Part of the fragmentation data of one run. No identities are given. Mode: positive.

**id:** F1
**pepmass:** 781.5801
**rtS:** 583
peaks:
175.1324: 1000; 233.1746: 985; 393.2943: 753; 291.2149: 692; 779.4519: 678
117.0910: 493; 505.3333: 400; 413.2662: 398; 563.3718: 398; 447.2878: 382
244.1653: 343; 407.3026: 325; 157.1217: 321; 309.2225: 286

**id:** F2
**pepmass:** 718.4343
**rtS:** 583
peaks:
423.2018: 1000; 323.1462: 336; 239.0896: 294; 367.1411: 277; 497.2748: 225
311.0006: 224; 349.1313: 212; 424.2010: 203; 295.1520: 198; 311.0781: 186
237.0042: 161; 397.2245: 156; 293.0634: 148; 283.0076: 139

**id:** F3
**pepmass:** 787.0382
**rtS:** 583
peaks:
787.0415: 1000; 393.2934: 531; 186.1228: 397; 784.5674: 367; 175.1328: 264
413.2655: 260; 621.4208: 250; 394.3000: 232; 215.1449: 217; 505.3331: 204
244.1677: 197; 389.2473: 190; 447.2879: 185; 184.0731: 182

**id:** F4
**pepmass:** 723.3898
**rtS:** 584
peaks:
723.3907: 1000; 667.3242: 185; 721.4117: 140; 337.1025: 98; 413.2621: 94
621.3275: 87; 333.0336: 79; 668.3278: 71; 149.0592: 43; 611.2588: 42
301.1414: 33; 389.0938: 24; 721.4865: 24; 287.2004: 23

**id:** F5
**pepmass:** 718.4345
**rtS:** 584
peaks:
423.1988: 1000; 367.1349: 320; 525.2678: 278; 393.2903: 273; 184.0721: 251
239.0896: 228; 311.0750: 219; 325.1931: 211; 329.0118: 205; 311.0054: 176
497.2677: 176; 323.1519: 172; 295.1525: 161; 237.0039: 160

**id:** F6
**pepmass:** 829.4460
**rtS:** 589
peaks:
829.4486: 1000; 369.0046: 115; 826.6051: 105; 407.2034: 95; 827.5668: 95
365.2348: 89; 827.6241: 82; 223.1263: 72; 699.2956: 72; 483.3721: 71
816.8025: 70; 825.5755: 68; 827.4884: 68; 515.3693: 67

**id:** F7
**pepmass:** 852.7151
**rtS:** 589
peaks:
283.2621: 1000; 852.7065: 171; 284.2675: 167; 133.0851: 104; 309.2749: 92
309.2448: 88; 277.2078: 79; 117.0919: 71; 227.1286: 62; 133.1018: 60
365.1315: 60; 199.1403: 59; 807.9849: 52; 197.1094: 52

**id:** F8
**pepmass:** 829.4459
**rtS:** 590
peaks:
829.4518: 1000; 171.1378: 145; 483.3726: 144; 365.1363: 122; 827.5446: 112
184.0738: 109; 827.6235: 105; 826.5839: 104; 755.3594: 102; 551.2054: 100
309.2757: 92; 133.0784: 91; 315.0896: 87; 489.3558: 85

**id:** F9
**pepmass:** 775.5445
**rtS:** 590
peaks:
423.1219: 1000; 479.1852: 758; 535.2472: 732; 157.1199: 730; 117.0891: 651
175.1322: 638; 773.5944: 590; 554.2674: 529; 184.0708: 486; 365.1333: 481
309.2203: 462; 367.0662: 462; 775.5413: 451; 609.3197: 412

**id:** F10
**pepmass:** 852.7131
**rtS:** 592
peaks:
283.2624: 1000; 852.7036: 302; 284.2682: 259; 133.0930: 141; 227.1267: 115
850.5392: 86; 535.4111: 77; 141.1652: 75; 483.3789: 73; 539.4039: 70
177.1101: 69; 850.6261: 67; 807.9966: 65; 151.1573: 64

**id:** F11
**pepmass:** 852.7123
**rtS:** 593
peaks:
283.2619: 1000; 284.2655: 295; 852.7169: 238; 415.3432: 71; 275.1998: 63
89.0587: 58; 309.2588: 56; 184.0721: 55; 177.1080: 53; 183.2082: 53
816.5672: 53; 544.3708: 51; 142.9373: 48; 133.0854: 47

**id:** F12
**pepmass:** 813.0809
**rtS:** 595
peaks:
233.1729: 1000; 175.1312: 823; 447.2913: 447; 117.0911: 443; 186.1228: 417
291.2171: 312; 184.0735: 311; 810.5978: 299; 813.0765: 270; 284.2661: 253
563.3788: 253; 809.6924: 250; 302.2060: 204; 244.1675: 203

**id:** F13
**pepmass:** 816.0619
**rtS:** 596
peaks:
813.6384: 1000; 816.0613: 987; 813.5890: 522; 813.0829: 405; 186.1211: 383
539.2120: 365; 215.1433: 296; 389.2512: 294; 563.3717: 281; 175.1340: 273
409.0761: 264; 233.1732: 256; 595.2686: 251; 291.2155: 243

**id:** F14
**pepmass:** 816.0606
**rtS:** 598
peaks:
816.0591: 1000; 813.5797: 378; 186.1240: 367; 813.6410: 336; 389.2509: 295
117.0905: 290; 505.3350: 252; 447.2928: 244; 215.1436: 238; 175.1335: 231
813.0792: 225; 244.1640: 222; 302.2066: 200; 563.3759: 195

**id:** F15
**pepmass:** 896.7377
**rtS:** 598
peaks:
283.2620: 1000; 896.7390: 378; 894.6648: 100; 371.2329: 79; 892.6415: 78
893.6018: 73; 89.0610: 71; 175.1336: 70; 195.1485: 65; 102.0679: 65
894.7209: 65; 327.2907: 64; 117.0919: 62; 178.1188: 58

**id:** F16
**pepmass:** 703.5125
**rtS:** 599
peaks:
339.2907: 1000; 701.4495: 549; 311.2935: 505; 117.0887: 480; 175.1346: 472
438.7811: 373; 701.5131: 368; 297.0742: 348; 184.0731: 340; 233.1754: 315
115.0761: 258; 561.5183: 247; 337.0967: 226; 270.7036: 212

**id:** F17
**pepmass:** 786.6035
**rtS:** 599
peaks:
184.0729: 1000; 783.5919: 286; 606.5427: 121; 261.2218: 106; 783.8555: 95
309.2731: 90; 185.0764: 89; 784.6202: 87; 277.2075: 85; 381.0692: 85
278.2554: 81; 277.1831: 81; 355.2923: 79; 601.5212: 78

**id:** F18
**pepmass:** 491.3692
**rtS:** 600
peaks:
491.3661: 1000; 235.1314: 168; 209.1192: 99; 489.3301: 86; 245.1890: 75
236.1361: 70; 119.0831: 67; 488.3947: 63; 233.1139: 59; 162.0887: 55
163.0796: 55; 334.2001: 55; 325.1940: 50; 341.3232: 47

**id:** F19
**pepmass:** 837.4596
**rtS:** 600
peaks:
837.4570: 1000; 309.2776: 486; 310.2863: 167; 735.3939: 122; 835.5713: 118
533.3816: 115; 835.6202: 109; 834.7214: 84; 491.3693: 82; 835.6813: 78
193.1201: 73; 311.2893: 73; 707.3737: 70; 277.2225: 68

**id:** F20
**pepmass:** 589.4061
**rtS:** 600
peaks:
589.4037: 1000; 587.4260: 226; 283.2653: 200; 195.1407: 174; 227.1997: 143
175.1576: 125; 333.1638: 109; 586.4583: 107; 415.3092: 99; 293.2067: 98
333.1888: 97; 265.1754: 95; 319.1599: 94; 412.3673: 87

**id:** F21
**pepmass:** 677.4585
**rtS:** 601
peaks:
677.4585: 1000; 365.1362: 867; 337.1033: 342; 366.1386: 219; 421.2143: 204
505.3476: 167; 338.1054: 152; 674.5158: 143; 675.4771: 103; 209.1174: 99
195.0987: 89; 489.3515: 80; 511.4008: 77; 199.1741: 77

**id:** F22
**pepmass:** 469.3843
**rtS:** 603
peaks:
469.3865: 1000; 467.3827: 171; 153.0921: 96; 93.0723: 60; 111.0720: 58
152.9935: 47; 148.1678: 42; 233.0801: 41; 269.2469: 38

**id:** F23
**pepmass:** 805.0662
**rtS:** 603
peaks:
283.2625: 1000; 291.2187: 930; 233.1728: 918; 175.1321: 852; 713.4075: 705
117.0879: 633; 341.0154: 555; 803.5482: 542; 115.0751: 503; 801.5757: 486
244.1599: 473; 527.2017: 447; 157.1242: 444; 415.0816: 435

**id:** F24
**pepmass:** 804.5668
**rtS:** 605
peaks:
713.4113: 1000; 527.2083: 924; 471.1469: 792; 415.0875: 599; 583.2765: 468
359.0212: 318; 283.2615: 304; 117.0899: 292; 714.4219: 265; 233.1750: 253
528.2027: 242; 157.1248: 235; 341.0098: 227; 349.2582: 219

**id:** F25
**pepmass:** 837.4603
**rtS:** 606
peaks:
837.4606: 1000; 835.4814: 203; 309.2778: 171; 310.2817: 56; 834.6970: 47
835.5668: 37; 133.0881: 35; 779.4206: 31; 781.4050: 29; 834.5922: 25
538.2762: 24; 640.3430: 23; 833.5580: 23; 311.2987: 21

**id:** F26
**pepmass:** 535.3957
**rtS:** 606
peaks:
535.3939: 1000; 533.3808: 485; 533.3395: 115; 532.3915: 112; 227.1416: 84
267.1805: 84; 283.2794: 83; 399.2974: 77; 123.0779: 75; 95.0842: 70
159.1187: 67; 90.9751: 67; 119.0875: 61; 160.0825: 61

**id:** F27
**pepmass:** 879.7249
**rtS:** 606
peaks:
451.3535: 1000; 469.3662: 492; 309.2749: 370; 452.3607: 241; 470.3670: 238
310.2782: 139; 877.6548: 99; 879.7372: 79; 877.6047: 72; 453.3549: 49
177.1129: 48; 133.0839: 46

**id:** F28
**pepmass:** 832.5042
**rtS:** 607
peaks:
537.2736: 1000; 309.2788: 859; 639.3322: 546; 481.2048: 344; 538.2676: 250
640.3418: 225; 335.1523: 195; 279.0847: 179; 829.6112: 162; 830.5283: 133
435.2020: 131; 407.1251: 131; 437.2158: 130; 509.2735: 126

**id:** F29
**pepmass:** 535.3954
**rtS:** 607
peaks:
535.3961: 1000; 533.3869: 447; 251.1252: 96; 135.1184: 88; 151.1124: 88
245.1878: 78; 365.1288: 77; 476.3338: 68; 133.1025: 66; 205.0879: 66
180.9891: 62; 211.1758: 56; 351.2759: 56; 451.3705: 56

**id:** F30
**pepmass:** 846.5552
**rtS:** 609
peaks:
355.0273: 1000; 411.0916: 311; 844.5836: 165; 541.2213: 157; 356.0298: 157
485.1671: 114; 597.3024: 97; 337.0181: 96; 429.1000: 90; 467.1542: 88
373.0410: 79; 412.0906: 71; 353.0196: 63; 843.5795: 54

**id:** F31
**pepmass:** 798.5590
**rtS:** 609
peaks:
355.0262: 1000; 795.6151: 729; 541.2324: 642; 411.0901: 612; 175.1322: 567
796.5582: 474; 798.5552: 462; 233.1757: 435; 796.6023: 407; 485.1627: 336
467.1596: 288; 618.5782: 287; 780.6379: 274; 115.0745: 265

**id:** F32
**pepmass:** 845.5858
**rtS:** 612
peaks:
845.5791: 1000; 842.0992: 657; 843.5963: 598; 389.2506: 468; 843.1064: 443
447.2878: 392; 679.4641: 367; 842.6109: 358; 505.3365: 330; 273.1832: 326
621.4177: 313; 302.2055: 291; 795.5325: 265; 411.0901: 251

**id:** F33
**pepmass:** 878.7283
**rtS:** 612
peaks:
309.2779: 1000; 310.2802: 202; 376.9886: 134; 175.1333: 134; 874.6571: 134
271.2643: 119; 619.2615: 96; 845.0742: 96; 875.6724: 91; 451.3619: 88
876.6384: 87; 177.1142: 80; 563.1729: 80; 876.5792: 78

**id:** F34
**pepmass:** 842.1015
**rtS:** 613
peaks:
175.1322: 1000; 233.1734: 896; 117.0920: 876; 842.1013: 581; 839.6435: 538
244.1641: 517; 273.1851: 444; 215.1430: 425; 407.3021: 386; 679.4562: 382
447.2921: 374; 157.1221: 365; 389.2513: 363; 186.1230: 362

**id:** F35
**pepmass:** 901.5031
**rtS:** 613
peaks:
901.5063: 1000; 899.6768: 65; 283.2614: 63; 284.2657: 57; 897.7274: 44
899.6092: 44; 898.6071: 36; 899.4830: 34; 845.4362: 33; 898.7581: 30
561.4168: 30; 636.3491: 29; 321.2372: 29; 897.5698: 28

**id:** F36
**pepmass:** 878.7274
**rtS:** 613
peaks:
309.2781: 1000; 878.7272: 317; 310.2786: 207; 376.9879: 202; 451.0672: 172
507.1233: 165; 875.6572: 138; 508.1298: 104; 394.9930: 103; 175.1347: 101
844.5689: 90; 117.0922: 86; 876.5450: 86; 808.5946: 84

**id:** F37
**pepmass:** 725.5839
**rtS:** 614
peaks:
725.5876: 1000; 505.3325: 182; 284.2638: 179; 723.5254: 161; 175.1339: 136
233.1758: 120; 117.0931: 119; 283.2638: 115; 186.1239: 114; 564.3723: 90
390.2637: 68; 438.2896: 68; 403.2509: 67; 175.1021: 66

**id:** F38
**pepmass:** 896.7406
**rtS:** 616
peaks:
283.2616: 1000; 896.7412: 299; 284.2642: 192; 893.6378: 127; 133.0882: 101
893.5256: 78; 894.7082: 60; 315.2896: 57; 109.1010: 56; 433.0601: 55
451.0670: 53; 563.1768: 52; 199.1698: 52; 893.7221: 50

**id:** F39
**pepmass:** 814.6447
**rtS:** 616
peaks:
814.6485: 1000; 355.0334: 240; 293.2065: 195; 233.1788: 167; 563.3732: 162
184.0738: 156; 365.1355: 146; 175.1362: 143; 499.3774: 139; 811.6827: 139
234.1715: 126; 811.5723: 120; 291.2175: 112; 285.2679: 111

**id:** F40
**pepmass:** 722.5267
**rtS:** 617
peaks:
283.2621: 1000; 720.6343: 656; 175.1329: 330; 233.1764: 329; 719.5040: 290
447.2919: 250; 284.2656: 239; 505.3336: 225; 157.1233: 202; 720.5125: 189
563.3691: 170; 438.7867: 167; 679.4658: 167; 244.1610: 159

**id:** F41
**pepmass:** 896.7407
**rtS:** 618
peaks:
283.2619: 1000; 896.7365: 435; 284.2641: 149; 415.3412: 109; 894.6092: 97
204.1809: 80; 99.0845: 79; 316.2894: 76; 133.0837: 76; 177.1253: 75
893.5294: 73; 183.2093: 70; 283.3156: 69; 175.1452: 62

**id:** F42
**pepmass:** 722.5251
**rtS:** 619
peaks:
283.2604: 1000; 720.6312: 406; 284.2665: 288; 117.0903: 273; 719.5245: 194
720.5528: 170; 621.4167: 165; 226.9502: 160; 175.1325: 156; 719.4841: 152
233.1732: 150; 349.2538: 140; 719.6077: 128; 564.3807: 125

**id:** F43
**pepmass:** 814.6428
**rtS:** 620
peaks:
814.6451: 1000; 184.0712: 243; 812.5905: 122; 473.3637: 114; 157.1208: 111
199.1683: 107; 337.1080: 98; 117.0926: 97; 811.6026: 94; 283.2744: 92
811.6772: 92; 208.0005: 91; 175.1355: 88; 209.1543: 87

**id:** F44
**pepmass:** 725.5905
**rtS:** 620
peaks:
725.5904: 1000; 175.1300: 203; 117.0908: 201; 233.1762: 153; 273.1901: 130
505.3284: 120; 157.1199: 110; 680.4759: 107; 284.2660: 105; 447.2809: 105
283.2642: 96; 723.5668: 96; 679.4501: 94; 564.3821: 88

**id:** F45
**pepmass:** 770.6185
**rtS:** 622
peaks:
770.6179: 1000; 184.0736: 378; 199.1723: 140; 459.3495: 107; 767.5053: 96
293.2071: 93; 283.2593: 88; 184.0972: 84; 731.4963: 78; 243.2117: 75
278.2509: 75; 202.0905: 70; 335.2149: 69; 260.2371: 66

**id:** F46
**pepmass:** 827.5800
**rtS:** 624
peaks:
117.0918: 1000; 233.1748: 662; 825.5735: 557; 517.3961: 519; 825.6786: 507
175.1330: 493; 824.5969: 464; 825.1099: 414; 824.6733: 411; 291.2197: 400
509.4034: 369; 229.1444: 349; 365.1394: 330; 87.0424: 316

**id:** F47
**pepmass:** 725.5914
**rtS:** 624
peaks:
725.5888: 1000; 447.2920: 196; 389.2511: 178; 563.3754: 149; 505.3327: 144
199.1692: 142; 723.5407: 134; 284.2623: 126; 438.2869: 121; 621.4171: 112
409.2607: 109; 117.0933: 107; 283.2590: 105; 157.1187: 105

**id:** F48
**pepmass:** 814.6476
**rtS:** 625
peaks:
814.6445: 1000; 184.0724: 446; 199.1713: 256; 811.5919: 235; 233.1788: 230
99.0812: 212; 812.5974: 177; 284.2760: 164; 678.5851: 154; 293.2109: 150
221.0781: 137; 161.1338: 136; 291.2087: 119; 283.2601: 118

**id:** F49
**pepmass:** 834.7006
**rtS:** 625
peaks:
309.2776: 1000; 834.7025: 286; 117.0897: 179; 310.2768: 152; 830.5563: 81
175.1342: 76; 291.2163: 71; 831.6331: 70; 311.2837: 68; 831.5364: 67
233.1728: 60; 549.4193: 59; 271.2584: 57; 312.3011: 56

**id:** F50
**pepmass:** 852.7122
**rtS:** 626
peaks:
283.2618: 1000; 284.2629: 196; 852.7218: 188; 133.0932: 66; 283.2245: 61
263.2610: 59; 849.6846: 57; 315.2035: 47; 315.2904: 47; 415.3357: 44
849.5930: 41; 235.1649: 40; 850.6821: 40

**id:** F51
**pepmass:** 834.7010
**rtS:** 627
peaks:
309.2794: 1000; 310.2796: 288; 834.7073: 166; 311.2929: 97; 831.5565: 70
97.1021: 64; 117.0885: 54; 115.0781: 53; 832.6491: 48; 371.2269: 46
233.1745: 45

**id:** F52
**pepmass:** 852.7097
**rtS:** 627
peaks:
283.2607: 1000; 852.7123: 298; 284.2635: 142; 849.6133: 109; 133.0852: 106
850.6414: 89; 177.1073: 70; 850.5975: 70; 283.1539: 60; 199.1656: 59
175.0937: 51; 197.1327: 50; 97.1043: 50; 205.1176: 48

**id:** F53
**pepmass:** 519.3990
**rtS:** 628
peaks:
235.1296: 1000; 519.4002: 282; 233.1125: 187; 236.1330: 157; 517.3756: 121
234.1165: 117; 204.0967: 91; 115.0740: 76; 209.1535: 74; 237.1109: 74
237.1438: 69; 447.3378: 67; 403.2894: 66; 171.1400: 65

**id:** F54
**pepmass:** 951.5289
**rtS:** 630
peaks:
951.5309: 1000; 949.5498: 232; 949.6237: 66; 948.7430: 56; 948.6573: 54
622.4042: 50; 947.5278: 49; 948.7930: 45; 516.3732: 44; 309.2705: 43
123.0429: 43; 171.1347: 43; 387.2864: 43; 651.3359: 42

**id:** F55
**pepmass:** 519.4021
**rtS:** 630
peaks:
235.1312: 1000; 519.3989: 471; 517.3875: 207; 234.1206: 97; 233.1268: 83
191.8946: 78; 191.1052: 74; 123.0765: 72; 107.1135: 71; 167.1139: 67
282.2722: 66; 235.1967: 61; 313.1785: 60; 517.2842: 60

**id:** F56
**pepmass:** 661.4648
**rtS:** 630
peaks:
661.4734: 1000; 659.4596: 280; 658.4625: 124; 269.2493: 122; 489.3364: 121
547.4108: 115; 164.1472: 105; 281.1925: 105; 375.2471: 102; 656.4161: 100
319.1912: 98; 119.0865: 96; 157.1040: 96; 490.4348: 93

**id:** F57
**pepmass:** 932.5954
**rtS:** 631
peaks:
525.1584: 1000; 413.0339: 858; 395.0234: 585; 411.0172: 534; 469.0987: 514
393.0086: 424; 467.0812: 416; 581.2195: 375; 523.1428: 326; 841.4940: 265
396.0242: 251; 655.2938: 230; 711.3582: 226; 414.0343: 201

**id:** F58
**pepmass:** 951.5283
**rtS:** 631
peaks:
951.5262: 1000; 949.5592: 97; 947.6759: 61; 887.5717: 60; 133.0883: 51
949.6393: 45; 949.7203: 37; 948.6943: 37; 948.5186: 36; 884.6023: 36
215.1459: 33; 947.5712: 32; 754.4131: 32; 559.3137: 31

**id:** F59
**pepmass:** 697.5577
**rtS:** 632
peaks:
697.5558: 1000; 695.5522: 157; 415.1991: 68; 417.2234: 66; 381.2292: 64
295.1457: 59; 261.1534: 58; 399.2350: 56; 233.1098: 56; 384.2440: 51
173.1366: 51; 228.1290: 49; 413.2672: 48; 281.2301: 46

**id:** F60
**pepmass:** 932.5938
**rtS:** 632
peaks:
413.0317: 1000; 525.1583: 902; 469.0945: 880; 395.0221: 795; 581.2213: 322
655.2946: 311; 470.1022: 213; 411.0203: 199; 711.3569: 193; 414.0435: 186
526.1600: 186; 841.4866: 185; 467.0821: 156; 582.2233: 130

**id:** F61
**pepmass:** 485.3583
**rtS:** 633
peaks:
201.0885: 1000; 485.3529: 817; 394.4352: 178; 212.2326: 141; 219.0983: 132
240.2629: 97; 219.0560: 82; 242.1530: 70; 119.1152: 63; 415.3142: 63
125.0972: 61; 219.1293: 60; 147.0568: 56; 202.0933: 55

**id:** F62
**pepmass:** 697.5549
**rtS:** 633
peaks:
697.5586: 1000; 695.5475: 207; 227.1241: 120; 387.2466: 71; 412.2796: 63
694.5688: 54; 543.3793: 51; 543.4226: 51; 283.1528: 50; 257.1753: 49
399.2329: 48; 337.1084: 48; 665.4880: 47; 694.5206: 47

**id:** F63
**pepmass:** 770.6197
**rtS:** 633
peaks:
770.6175: 1000; 199.1686: 109; 184.0695: 98; 283.2606: 94; 293.2157: 74
175.1320: 67; 157.1145: 63; 195.0005: 61; 349.2596: 53; 215.1643: 52
768.5601: 50; 389.2497: 48; 280.2745: 43; 284.2623: 43

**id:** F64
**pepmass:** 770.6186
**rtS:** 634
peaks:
770.6190: 1000; 199.1698: 140; 768.5973: 104; 283.2596: 92; 184.0694: 75
767.6062: 70; 284.2731: 68; 767.5321: 65; 445.2453: 58; 291.2140: 55
725.5158: 51; 411.3640: 51; 175.1337: 49; 277.1811: 44

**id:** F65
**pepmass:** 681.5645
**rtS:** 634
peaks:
365.1348: 1000; 681.5620: 892; 337.1029: 404; 366.1393: 228; 678.4760: 94
199.1677: 87; 338.1094: 86; 679.4869: 57; 679.5477: 55; 245.1517: 41
423.3941: 40; 289.1435: 40

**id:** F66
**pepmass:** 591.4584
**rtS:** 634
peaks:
307.1874: 1000; 589.4304: 185; 308.1895: 123; 305.1684: 115; 389.2500: 105
380.2397: 96; 331.2002: 72; 574.9265: 56; 505.3323: 55; 496.3187: 55
448.2961: 54; 447.3006: 52; 199.1758: 51; 372.2498: 51

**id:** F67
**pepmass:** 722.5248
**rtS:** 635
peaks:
283.2634: 1000; 720.6326: 581; 175.1331: 317; 284.2651: 289; 117.0927: 197
233.1772: 192; 679.4567: 143; 447.2952: 122; 157.1206: 120; 621.4141: 108
505.3266: 107; 331.2051: 93; 291.2146: 90; 389.2493: 85

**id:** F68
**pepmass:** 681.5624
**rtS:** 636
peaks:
365.1356: 1000; 681.5644: 758; 337.1035: 514; 199.1676: 223; 366.1396: 210
401.2316: 141; 679.5264: 138; 338.1066: 126; 284.2650: 96; 678.4861: 81
283.2631: 70; 367.1542: 60; 641.9278: 57; 259.1297: 54

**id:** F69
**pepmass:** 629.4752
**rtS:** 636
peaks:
629.4717: 1000; 345.2014: 752; 627.4812: 347; 283.2558: 310; 317.1732: 208
325.1935: 201; 265.2667: 193; 411.3681: 176; 282.2669: 132; 355.0739: 131
264.2742: 124; 145.0998: 123; 165.0956: 121; 252.2669: 120

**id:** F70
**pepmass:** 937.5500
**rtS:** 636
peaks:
937.5493: 1000; 935.5291: 106; 469.0957: 37; 395.0280: 34; 470.1055: 33
525.1607: 26; 414.0437: 25; 307.2691: 23; 934.7108: 20; 881.4837: 19
396.0247: 17; 933.6872: 16; 413.0403: 16; 415.0462: 15

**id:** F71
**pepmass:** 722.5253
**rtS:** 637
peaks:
283.2629: 1000; 720.6324: 360; 284.2672: 213; 175.1318: 174; 233.1737: 162
505.3327: 93; 563.3659: 91; 157.1228: 85; 291.2152: 84; 679.4544: 81
117.0887: 79; 447.2936: 79; 273.1861: 72; 389.2503: 71

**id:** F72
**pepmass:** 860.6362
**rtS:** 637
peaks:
857.6613: 1000; 858.6697: 910; 233.1762: 574; 117.0911: 537; 291.2205: 534
858.5807: 379; 505.3311: 359; 859.0817: 344; 519.3981: 285; 309.2240: 273
447.2954: 262; 795.5358: 213; 520.4074: 211; 175.1337: 203

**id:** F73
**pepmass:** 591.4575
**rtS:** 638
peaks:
307.1876: 1000; 591.4591: 312; 589.4457: 178; 409.2655: 161; 308.1892: 152
505.3335: 144; 563.3700: 101; 389.2426: 98; 447.2875: 90; 371.2349: 81
589.3992: 71; 319.1893: 65; 264.2649: 63; 313.2118: 58

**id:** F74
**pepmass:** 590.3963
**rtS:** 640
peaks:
590.3966: 1000; 307.1890: 438; 587.5469: 356; 447.2912: 339; 505.3334: 279
117.0912: 228; 496.3201: 199; 389.2518: 191; 467.3100: 183; 409.2637: 179
448.2979: 176; 564.3725: 173; 115.0777: 168; 322.2007: 157

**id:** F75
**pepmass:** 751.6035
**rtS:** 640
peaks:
751.6001: 1000; 311.2962: 187; 309.2756: 147; 312.2965: 137; 749.5245: 110
310.2784: 104; 749.5585: 90; 239.1488: 79; 749.6187: 75; 227.2005: 72
613.4704: 71; 177.1116: 52; 285.1780: 52; 397.2904: 43

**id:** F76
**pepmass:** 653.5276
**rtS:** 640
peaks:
337.1024: 1000; 653.5275: 493; 338.1051: 225; 651.5051: 135; 401.2304: 114
651.4556: 84; 133.1035: 62; 282.2779: 60; 209.1197: 58; 651.5605: 57
650.4829: 55; 241.1050: 51; 147.1174: 48; 165.0871: 47

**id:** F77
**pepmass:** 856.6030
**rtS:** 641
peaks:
853.7202: 1000; 175.1317: 986; 856.6030: 972; 233.1716: 861; 852.7164: 819
283.2618: 796; 853.6309: 572; 854.6444: 560; 258.1662: 496; 157.1203: 472
854.1310: 371; 115.0742: 361; 261.1682: 348; 176.1413: 323

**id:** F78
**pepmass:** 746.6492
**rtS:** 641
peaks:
309.2778: 1000; 310.2807: 271; 184.0708: 117; 743.5572: 102; 311.2891: 100
746.6475: 91; 744.5515: 69; 461.2486: 50; 347.1787: 48; 744.4670: 46
467.3837: 45; 263.2365: 44; 725.5258: 44; 351.2057: 43

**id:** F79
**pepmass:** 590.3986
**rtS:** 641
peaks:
590.3926: 1000; 447.2853: 463; 587.5456: 458; 563.3777: 353; 409.2619: 338
307.1825: 322; 199.1704: 311; 505.3366: 308; 588.5489: 304; 389.2491: 284
588.4338: 264; 467.3028: 260; 244.1590: 241; 587.4347: 240

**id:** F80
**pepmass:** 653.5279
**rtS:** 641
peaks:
337.1029: 1000; 653.5314: 565; 401.2283: 279; 338.1087: 226; 651.5140: 131
209.1160: 75; 343.2202: 65; 167.1096: 61; 317.2136: 59; 361.2345: 58
362.2365: 58; 412.3691: 54; 183.1007: 51; 223.1362: 47

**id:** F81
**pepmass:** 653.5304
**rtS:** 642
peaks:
337.1044: 1000; 653.5298: 308; 338.1083: 200; 401.2316: 195; 651.5136: 95
317.2056: 80; 361.2377: 67; 279.1566: 63; 411.3603: 57; 153.0927: 51
151.1137: 51; 297.1672: 43

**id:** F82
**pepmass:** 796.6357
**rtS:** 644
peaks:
796.6358: 1000; 793.5458: 230; 184.0781: 210; 293.2087: 179; 309.2733: 123
794.5527: 116; 793.7017: 108; 279.1926: 105; 139.0843: 96; 184.1497: 95
794.0127: 93; 125.1061: 89; 105.0703: 86; 291.1972: 84

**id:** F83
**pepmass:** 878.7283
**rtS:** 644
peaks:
309.2774: 1000; 875.1107: 787; 874.5987: 779; 874.1011: 437; 878.7297: 405
876.1182: 227; 875.5975: 181; 311.2869: 159; 875.6723: 125; 821.5888: 116
389.2517: 112; 310.2902: 107; 175.1339: 105; 505.3326: 105

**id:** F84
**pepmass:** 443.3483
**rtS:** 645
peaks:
371.1660: 1000; 389.1696: 977; 315.1012: 969; 287.1001: 922; 123.1156: 899
159.0766: 806; 177.0275: 690; 216.0573: 636; 259.0318: 636; 333.1026: 636
107.0844: 628; 231.0439: 612; 285.1453: 605; 141.1383: 566

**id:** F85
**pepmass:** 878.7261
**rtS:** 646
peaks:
309.2792: 1000; 874.6029: 849; 878.7328: 633; 875.1018: 422; 874.1020: 255
876.6127: 193; 175.1361: 180; 310.2802: 156; 875.5850: 156; 99.0815: 133
323.2607: 131; 461.3553: 124; 221.1380: 123; 193.1182: 119

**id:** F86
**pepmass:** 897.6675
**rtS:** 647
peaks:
175.1325: 1000; 117.0930: 794; 897.6732: 667; 894.7264: 580; 233.1740: 571
895.7308: 556; 307.2659: 488; 621.4279: 446; 331.2348: 357; 157.1221: 344
895.6688: 316; 270.7145: 295; 407.2961: 271; 215.1464: 258

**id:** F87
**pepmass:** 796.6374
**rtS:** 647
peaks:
796.6346: 1000; 794.5785: 114; 793.5751: 89; 793.6957: 86; 311.2914: 82
310.2855: 70; 184.0717: 55; 794.0750: 54; 338.2258: 51; 353.2313: 48
367.2989: 48; 231.1528: 45; 321.1980: 45; 149.0944: 45

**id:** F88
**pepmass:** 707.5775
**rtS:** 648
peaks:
707.5760: 1000; 365.1357: 816; 311.2930: 334; 366.1400: 325; 705.5169: 131
119.0882: 102; 704.5049: 101; 705.6327: 100; 310.2957: 79; 312.2955: 69
380.2478: 65; 423.3769: 63; 341.2066: 62; 397.3830: 60

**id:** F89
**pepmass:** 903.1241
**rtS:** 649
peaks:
903.1207: 1000; 900.6484: 690; 901.6238: 415; 901.1459: 358; 900.1448: 326
505.3382: 202; 186.1225: 185; 273.1862: 183; 447.2981: 182; 244.1653: 168
215.1446: 160; 679.4602: 152; 621.4211: 148; 175.1326: 146

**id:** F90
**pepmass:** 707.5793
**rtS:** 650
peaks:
707.5801: 1000; 365.1339: 813; 311.2926: 484; 366.1392: 429; 705.4897: 360
309.2780: 127; 704.5474: 116; 705.5775: 105; 427.2093: 83; 704.6145: 82
419.2260: 80; 227.2005: 70; 209.1291: 67; 458.3682: 66

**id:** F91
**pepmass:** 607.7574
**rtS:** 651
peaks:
505.3285: 1000; 233.1746: 643; 117.0910: 596; 291.2148: 490; 115.0776: 486
605.4662: 463; 563.3746: 453; 605.5248: 433; 447.2894: 416; 389.2492: 390
175.1297: 355; 604.4639: 353; 313.1961: 334; 590.5401: 321

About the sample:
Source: Homo sapiens
Mass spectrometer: maXis
Study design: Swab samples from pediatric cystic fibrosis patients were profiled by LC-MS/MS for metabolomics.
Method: maXis LC-MS/MS
Clinical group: pediatric cystic fibrosis
Project: Pediatric CF samples
